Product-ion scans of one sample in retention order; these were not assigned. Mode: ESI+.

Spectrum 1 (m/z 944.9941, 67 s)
    635.256 (100%)
    352.980 (87%)
    655.359 (79%)
    734.931 (73%)
    215.074 (69%)
    849.938 (69%)
    944.991 (63%)
    742.874 (61%)
    582.324 (57%)
    938.661 (56%)
    283.100 (52%)
    660.029 (52%)
    694.586 (52%)
    644.963 (51%)

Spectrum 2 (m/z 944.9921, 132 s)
    944.991 (100%)
    708.802 (98%)
    246.085 (90%)
    604.673 (83%)
    325.929 (81%)
    623.208 (81%)
    134.019 (80%)
    848.581 (80%)
    735.021 (73%)
    679.837 (71%)
    175.039 (70%)
    183.061 (68%)
    882.813 (64%)
    686.873 (63%)

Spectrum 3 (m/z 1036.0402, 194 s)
    943.988 (100%)
    526.511 (23%)
    115.035 (22%)
    708.533 (17%)
    535.511 (16%)
    943.888 (16%)
    114.977 (16%)
    114.088 (15%)
    923.243 (15%)
    135.001 (14%)
    527.532 (14%)
    114.958 (13%)
    944.969 (13%)
    98.918 (12%)

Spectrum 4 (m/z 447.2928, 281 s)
    447.291 (100%)
    255.971 (18%)
    159.034 (14%)
    162.075 (14%)
    255.946 (14%)
    284.953 (13%)
    267.104 (13%)
    288.754 (13%)
    278.961 (13%)
    359.038 (13%)
    289.004 (12%)
    283.023 (12%)
    286.973 (12%)
    149.082 (12%)

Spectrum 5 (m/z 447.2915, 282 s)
    447.291 (100%)
    218.993 (11%)
    154.945 (11%)
    120.083 (10%)
    335.149 (8%)
    265.003 (8%)
    313.213 (8%)
    279.104 (8%)
    317.147 (8%)
    244.951 (8%)
    339.223 (8%)
    212.015 (8%)
    338.974 (8%)
    176.066 (7%)

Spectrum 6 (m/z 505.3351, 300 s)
    505.335 (100%)
    309.023 (16%)
    291.983 (15%)
    228.965 (13%)
    190.952 (12%)
    382.157 (12%)
    395.054 (12%)
    305.930 (12%)
    341.238 (12%)
    492.383 (12%)
    393.924 (11%)
    195.910 (11%)
    101.071 (11%)
    305.134 (10%)

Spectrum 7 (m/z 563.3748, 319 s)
    563.376 (100%)
    176.063 (12%)
    307.120 (9%)
    454.020 (9%)
    110.073 (8%)
    225.023 (8%)
    344.719 (8%)
    303.972 (8%)
    354.217 (8%)
    352.932 (8%)
    547.655 (8%)
    211.047 (7%)
    444.301 (7%)
    238.989 (7%)

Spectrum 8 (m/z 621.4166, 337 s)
    621.416 (100%)
    412.876 (17%)
    142.057 (16%)
    115.035 (16%)
    398.038 (14%)
    409.937 (13%)
    504.097 (13%)
    136.073 (13%)
    618.433 (13%)
    510.980 (11%)
    240.116 (11%)
    495.980 (10%)
    214.867 (10%)
    408.859 (10%)

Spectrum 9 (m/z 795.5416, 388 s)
    795.544 (100%)
    612.669 (15%)
    525.060 (14%)
    117.091 (13%)
    587.247 (13%)
    261.979 (13%)
    345.007 (12%)
    234.177 (11%)
    151.014 (11%)
    630.006 (11%)
    574.870 (11%)
    171.082 (10%)
    385.924 (10%)
    321.733 (10%)

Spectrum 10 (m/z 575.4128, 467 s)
    575.414 (100%)
    106.968 (16%)
    348.053 (16%)
    315.192 (15%)
    457.284 (15%)
    131.003 (15%)
    452.497 (13%)
    486.880 (13%)
    290.141 (13%)
    287.186 (12%)
    115.071 (11%)
    130.088 (11%)
    252.270 (11%)
    381.086 (11%)

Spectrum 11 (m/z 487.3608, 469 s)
    487.361 (100%)
    215.100 (11%)
    373.179 (11%)
    303.071 (11%)
    443.212 (11%)
    168.015 (10%)
    189.029 (9%)
    225.922 (9%)
    162.047 (9%)
    393.802 (9%)
    242.283 (8%)
    445.249 (8%)
    311.254 (8%)
    354.906 (8%)

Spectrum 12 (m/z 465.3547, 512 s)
    465.355 (100%)
    353.230 (18%)
    135.008 (11%)
    184.885 (7%)
    421.150 (6%)
    449.230 (6%)
    211.090 (6%)
    311.297 (6%)
    258.190 (5%)
    307.179 (5%)
    463.349 (5%)
    271.079 (5%)
    269.824 (5%)
    287.004 (5%)

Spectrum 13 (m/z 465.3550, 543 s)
    465.354 (100%)
    353.236 (14%)
    337.373 (10%)
    164.935 (8%)
    235.094 (8%)
    198.968 (7%)
    180.921 (7%)
    186.135 (7%)
    297.275 (7%)
    353.282 (7%)
    144.996 (6%)
    284.816 (6%)
    374.248 (6%)
    359.253 (5%)

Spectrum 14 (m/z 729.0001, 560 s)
    685.437 (100%)
    686.443 (60%)
    687.447 (22%)
    134.969 (13%)
    244.165 (11%)
    155.180 (11%)
    702.999 (11%)
    277.214 (10%)
    117.092 (10%)
    727.471 (10%)
    686.530 (10%)
    591.536 (10%)
    685.599 (10%)
    217.140 (9%)

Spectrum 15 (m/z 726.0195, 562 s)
    685.435 (100%)
    686.436 (68%)
    186.118 (18%)
    663.444 (14%)
    233.178 (12%)
    724.502 (12%)
    664.443 (9%)
    687.449 (9%)
    117.089 (8%)
    215.141 (8%)
    242.865 (8%)
    642.799 (8%)
    231.743 (7%)
    87.042 (7%)

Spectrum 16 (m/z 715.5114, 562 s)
    577.519 (100%)
    117.089 (42%)
    578.518 (41%)
    308.290 (37%)
    164.007 (30%)
    551.497 (29%)
    239.234 (18%)
    265.249 (15%)
    143.142 (13%)
    619.472 (13%)
    560.608 (13%)
    654.464 (13%)
    599.766 (12%)
    613.165 (12%)

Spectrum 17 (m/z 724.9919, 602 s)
    200.121 (100%)
    87.045 (79%)
    203.129 (60%)
    685.437 (51%)
    724.983 (34%)
    261.170 (33%)
    175.128 (30%)
    229.150 (25%)
    99.080 (24%)
    342.771 (24%)
    89.062 (22%)
    225.157 (20%)
    287.688 (20%)
    162.908 (19%)

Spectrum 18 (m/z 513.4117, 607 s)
    513.412 (100%)
    469.302 (18%)
    511.327 (15%)
    184.887 (13%)
    176.067 (13%)
    423.266 (12%)
    336.939 (10%)
    364.293 (10%)
    477.247 (10%)
    476.340 (10%)
    200.916 (9%)
    327.212 (9%)
    190.906 (9%)
    347.786 (9%)

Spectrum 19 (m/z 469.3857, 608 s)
    469.386 (100%)
    184.892 (13%)
    210.049 (12%)
    212.238 (12%)
    467.341 (11%)
    389.765 (9%)
    356.695 (9%)
    314.924 (9%)
    399.205 (8%)
    430.313 (8%)
    208.889 (8%)
    239.996 (8%)
    90.976 (8%)
    466.352 (8%)

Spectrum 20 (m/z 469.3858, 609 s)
    469.386 (100%)
    184.886 (17%)
    249.160 (13%)
    180.990 (13%)
    161.177 (12%)
    409.265 (11%)
    90.974 (10%)
    466.529 (10%)
    354.206 (10%)
    426.782 (10%)
    272.114 (10%)
    270.248 (10%)
    466.368 (9%)
    257.153 (9%)

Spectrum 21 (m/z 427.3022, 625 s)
    427.304 (100%)
    232.965 (19%)
    226.951 (17%)
    425.362 (17%)
    401.317 (16%)
    337.063 (16%)
    425.282 (15%)
    123.114 (14%)
    311.297 (14%)
    90.976 (14%)
    371.164 (14%)
    386.186 (14%)
    388.158 (14%)
    253.873 (13%)

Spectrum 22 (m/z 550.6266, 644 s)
    550.630 (100%)
    547.334 (18%)
    303.275 (16%)
    176.066 (16%)
    216.926 (15%)
    200.128 (14%)
    174.048 (13%)
    261.089 (13%)
    258.931 (13%)
    147.004 (13%)
    381.897 (13%)
    343.307 (12%)
    218.916 (12%)
    162.050 (12%)

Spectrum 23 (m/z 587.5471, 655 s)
    587.546 (100%)
    226.947 (13%)
    158.967 (13%)
    242.847 (12%)
    176.066 (11%)
    281.295 (11%)
    135.001 (10%)
    186.895 (9%)
    565.381 (9%)
    172.118 (8%)
    153.060 (8%)
    192.036 (8%)
    416.921 (8%)
    223.136 (8%)

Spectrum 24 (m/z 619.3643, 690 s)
    619.362 (100%)
    616.578 (27%)
    162.049 (20%)
    158.964 (16%)
    218.922 (16%)
    371.150 (15%)
    495.324 (15%)
    146.937 (15%)
    313.039 (15%)
    252.276 (15%)
    527.426 (14%)
    216.922 (14%)
    226.953 (14%)
    406.350 (14%)

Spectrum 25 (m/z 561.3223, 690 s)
    559.515 (100%)
    559.380 (51%)
    561.330 (37%)
    162.050 (19%)
    218.920 (17%)
    515.325 (14%)
    181.949 (13%)
    269.128 (12%)
    515.255 (12%)
    150.001 (11%)
    158.964 (11%)
    97.971 (11%)
    295.140 (10%)
    204.036 (10%)

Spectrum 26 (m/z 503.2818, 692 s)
    503.283 (100%)
    457.275 (24%)
    242.856 (19%)
    252.873 (14%)
    403.227 (14%)
    165.011 (14%)
    219.069 (14%)
    175.037 (14%)
    176.063 (13%)
    457.322 (13%)
    162.997 (13%)
    184.893 (12%)
    501.347 (12%)
    343.233 (12%)

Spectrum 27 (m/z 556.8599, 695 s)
    216.923 (100%)
    226.949 (67%)
    554.884 (65%)
    284.017 (61%)
    278.987 (59%)
    125.092 (57%)
    446.944 (56%)
    172.035 (55%)
    89.061 (53%)
    554.448 (53%)
    175.036 (51%)
    199.128 (48%)
    379.251 (48%)
    329.265 (47%)

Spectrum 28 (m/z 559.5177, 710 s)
    559.518 (100%)
    162.998 (47%)
    226.950 (43%)
    162.052 (41%)
    516.352 (35%)
    457.280 (34%)
    187.112 (27%)
    90.976 (27%)
    172.035 (26%)
    174.031 (26%)
    460.226 (26%)
    252.875 (26%)
    517.323 (23%)
    358.157 (23%)

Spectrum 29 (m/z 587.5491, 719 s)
    587.550 (100%)
    176.090 (17%)
    366.090 (14%)
    90.980 (13%)
    216.918 (13%)
    399.178 (13%)
    176.071 (13%)
    226.947 (13%)
    554.361 (13%)
    158.967 (12%)
    198.862 (11%)
    359.222 (11%)
    338.352 (11%)
    459.334 (11%)

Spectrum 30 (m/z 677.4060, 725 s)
    677.412 (100%)
    218.921 (24%)
    200.134 (22%)
    675.557 (18%)
    487.319 (16%)
    269.958 (16%)
    270.968 (15%)
    359.441 (14%)
    382.974 (14%)
    135.001 (13%)
    226.947 (13%)
    655.548 (13%)
    317.987 (13%)
    370.940 (13%)

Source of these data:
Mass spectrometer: maXis
Run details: run type: blank
Project: CF Strains Todd Hewitt Agar
Keywords: Cystic fibrosis, bacterial isolates
